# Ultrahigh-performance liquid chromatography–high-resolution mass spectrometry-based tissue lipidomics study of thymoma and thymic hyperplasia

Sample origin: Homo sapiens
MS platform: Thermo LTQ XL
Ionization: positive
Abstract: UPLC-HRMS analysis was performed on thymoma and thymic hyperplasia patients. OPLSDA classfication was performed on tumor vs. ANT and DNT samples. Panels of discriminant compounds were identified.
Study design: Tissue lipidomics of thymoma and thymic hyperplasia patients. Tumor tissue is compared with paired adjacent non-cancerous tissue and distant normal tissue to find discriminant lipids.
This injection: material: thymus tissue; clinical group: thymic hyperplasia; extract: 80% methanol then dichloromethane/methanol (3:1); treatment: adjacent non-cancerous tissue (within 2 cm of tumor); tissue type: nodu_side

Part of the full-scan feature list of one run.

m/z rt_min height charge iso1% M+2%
901.722 16.44 5.1e4 1 54 23
875.707 16.44 3.4e4 1 58 -
196.828 16.44 1.6e4 - - -
100.089 16.44 9.3e3 - - -
198.704 16.44 9.1e3 - - -
217.691 16.44 7.9e3 - - -
794.806 16.44 7.2e3 - - -
874.756 16.44 6.8e3 - - -
937.794 16.44 5.5e3 1 91 -
939.817 16.44 4.5e3 - - -
738.732 16.44 4.2e3 - - -
908.767 16.44 4.1e3 - - -
315.287 16.44 4.1e3 - - -
487.038 16.44 4.1e3 - - -
231.203 16.44 3.9e3 - - -
1039.837 16.44 3.6e3 - - -
494.564 16.44 3.6e3 - - -
891.682 16.46 1.4e4 1 60 19
918.698 16.46 1.1e4 - - -
830.722 16.46 7.4e3 - - -
198.702 16.46 7.3e3 - - -
706.705 16.46 7.2e3 1 48 -
802.762 16.46 6.5e3 - - -
792.729 16.46 6.4e3 - - -
870.871 16.46 5.6e3 - - -
776.747 16.46 5.3e3 - - -
617.961 16.46 4.0e3 - - -
117.102 16.46 3.9e3 - - -
728.655 16.46 3.8e3 - - -
124.039 16.46 3.5e3 - - -
389.396 16.46 3.3e3 - - -
754.690 16.47 3.9e4 1 43 15
974.813 16.47 3.3e4 1 68 -
898.815 16.47 1.7e4 1 83 -
102.309 16.47 1.3e4 - - -
782.707 16.47 9.6e3 - - -
1061.856 16.47 4.8e3 - - -
236.113 16.47 4.0e3 - - -
1111.866 16.47 3.8e3 - - -
921.311 16.49 3.8e3 - - -
811.679 16.49 3.6e3 - - -
804.778 16.50 1.8e4 1 55 -
778.761 16.50 7.0e3 - - -
173.201 16.50 5.5e3 - - -
823.819 16.50 4.2e3 1 54 -
681.482 16.50 3.9e3 - - -
712.681 16.50 3.8e3 - - -
784.727 16.50 3.8e3 - - -
849.836 16.52 1.1e4 1 64 -
112.075 16.52 4.2e3 - - -
224.956 16.52 3.8e3 - - -
488.393 16.52 3.5e3 - - -
464.372 16.52 3.5e3 - - -
862.772 16.54 6.9e3 - - -
100.075 16.54 4.4e3 - - -
171.185 16.54 4.1e3 - - -
544.455 16.54 3.9e3 - - -
352.247 16.54 3.8e3 - - -
125.070 16.54 3.6e3 - - -
123.091 16.54 3.5e3 - - -
572.488 16.54 3.3e3 - - -
912.800 16.55 7.3e4 1 53 14
105.424 16.55 1.1e4 - - -
1086.863 16.55 4.6e3 - - -
388.341 16.55 4.2e3 - - -
953.753 16.55 3.7e3 - - -
863.706 16.55 3.5e3 1 63 -
889.722 16.55 3.5e3 - - -
121.120 16.57 1.1e4 - - -
708.720 16.57 5.2e3 - - -
102.533 16.59 6.5e4 - - -
102.645 16.59 3.8e4 - - -
105.648 16.59 3.2e4 - - -
105.759 16.59 1.7e4 - - -
927.737 16.59 1.1e4 1 59 -
911.787 16.59 6.2e3 - - -
852.800 16.59 3.8e3 - - -
205.085 16.61 1.2e4 - - -
943.712 16.61 5.5e3 1 64 -
150.112 16.61 3.9e3 - - -
307.055 16.61 3.6e3 - - -
720.721 16.61 3.5e3 - - -
1142.363 16.62 2.1e4 1 84 83
1117.884 16.62 1.5e4 1 69 -
1171.398 16.62 6.1e3 - - -
799.678 16.62 4.1e3 - - -
196.817 16.64 1.2e4 - - -
825.693 16.64 8.7e3 1 73 -
867.683 16.64 8.4e3 - - -
846.784 16.65 4.2e4 1 79 -
851.709 16.65 2.4e4 1 58 -
846.690 16.65 1.4e4 - - -
175.163 16.65 7.0e3 - - -
196.820 16.67 3.0e4 - - -
211.691 16.67 1.1e4 - - -
956.863 16.67 9.2e3 - - -
874.711 16.67 7.9e3 - - -
794.815 16.69 1.4e4 - - -
231.116 16.69 8.0e3 - - -
899.853 16.70 3.5e4 1 41 57
